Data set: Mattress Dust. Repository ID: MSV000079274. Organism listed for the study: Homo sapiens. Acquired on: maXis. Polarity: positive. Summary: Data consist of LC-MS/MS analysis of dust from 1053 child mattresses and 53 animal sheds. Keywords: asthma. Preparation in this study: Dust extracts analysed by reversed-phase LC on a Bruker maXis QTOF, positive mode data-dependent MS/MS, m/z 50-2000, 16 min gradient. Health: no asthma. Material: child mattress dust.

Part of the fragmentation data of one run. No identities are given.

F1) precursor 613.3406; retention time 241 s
303.0511 5
613.3431 100

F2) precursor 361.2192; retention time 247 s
233.0692 5
277.0982 6
359.2033 24
359.6889 6
361.2196 100

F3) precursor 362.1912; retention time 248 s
303.1734 100

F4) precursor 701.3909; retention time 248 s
701.3929 100

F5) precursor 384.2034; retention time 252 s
233.0639 20
384.2028 100

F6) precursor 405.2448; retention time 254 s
215.1231 5
403.2312 11
405.2462 100

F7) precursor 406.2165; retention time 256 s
177.1143 22
277.0945 14
406.2184 100

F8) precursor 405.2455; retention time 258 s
221.1048 5
339.2146 5
403.2300 12
405.2458 100

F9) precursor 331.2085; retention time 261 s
329.1907 12
331.2083 100

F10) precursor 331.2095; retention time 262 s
329.1943 12
331.2088 100

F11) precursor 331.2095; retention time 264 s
329.1954 10
331.2086 100

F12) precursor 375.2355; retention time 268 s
373.2201 13
375.2354 100

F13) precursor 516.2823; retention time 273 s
133.0871 6
513.2728 6
513.7771 9
516.2821 100

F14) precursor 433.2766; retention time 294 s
431.2257 10
433.2760 100

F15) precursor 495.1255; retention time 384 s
347.1089 15
365.1534 2
495.1263 100

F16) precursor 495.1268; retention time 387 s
347.1096 13
348.1145 3
492.3024 1
495.1255 100

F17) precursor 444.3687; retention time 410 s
95.0837 6
99.0444 17
109.1016 8
133.1022 5
147.1157 8
245.2247 12
263.2364 13
307.2625 100
308.2661 16
309.2675 5
325.2722 19
399.1684 11
400.1713 7
444.3675 44

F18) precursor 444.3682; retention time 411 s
95.0854 11
99.0449 20
133.1015 10
135.1179 10
147.1158 24
245.2251 10
263.2352 11
307.2627 100
308.2672 24
323.2617 11
325.2726 20
399.1702 27
400.1745 10
444.3661 74

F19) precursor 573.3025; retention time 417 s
243.1204 4
268.2598 13
409.2689 6
571.3601 4
573.3023 100

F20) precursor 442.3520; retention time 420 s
109.1028 6
141.1259 6
169.1588 8
183.1393 8
193.1589 7
251.2377 6
323.2581 100
324.2608 24
371.1713 5
415.1988 20
442.3527 34

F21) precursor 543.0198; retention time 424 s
98.9845 18
139.0153 100
140.0182 6
174.9979 4
215.0253 13
217.0166 6

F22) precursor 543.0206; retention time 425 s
98.9846 20
139.0152 100
140.0178 7
174.9912 7
215.0220 17
216.0274 5
541.3414 4

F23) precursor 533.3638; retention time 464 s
531.3481 5
533.3639 100

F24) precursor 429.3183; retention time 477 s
307.2629 10
308.2683 8
323.3122 5
429.3180 100

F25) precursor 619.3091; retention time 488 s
133.0814 2
499.3582 6
500.3633 2
539.3530 3
617.3687 4
619.3113 100

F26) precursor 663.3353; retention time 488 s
543.3845 3
544.3957 2
562.3961 1
661.3949 4
663.3360 100

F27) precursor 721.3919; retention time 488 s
171.0658 4
721.3920 100

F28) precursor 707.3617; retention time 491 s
587.4139 3
605.4263 5
606.4266 3
607.4202 2
608.4294 2
707.3619 100

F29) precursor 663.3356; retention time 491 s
177.1103 10
257.2420 3
543.3839 13
663.3352 100

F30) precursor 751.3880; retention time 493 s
631.4396 5
651.4443 7
751.3841 100
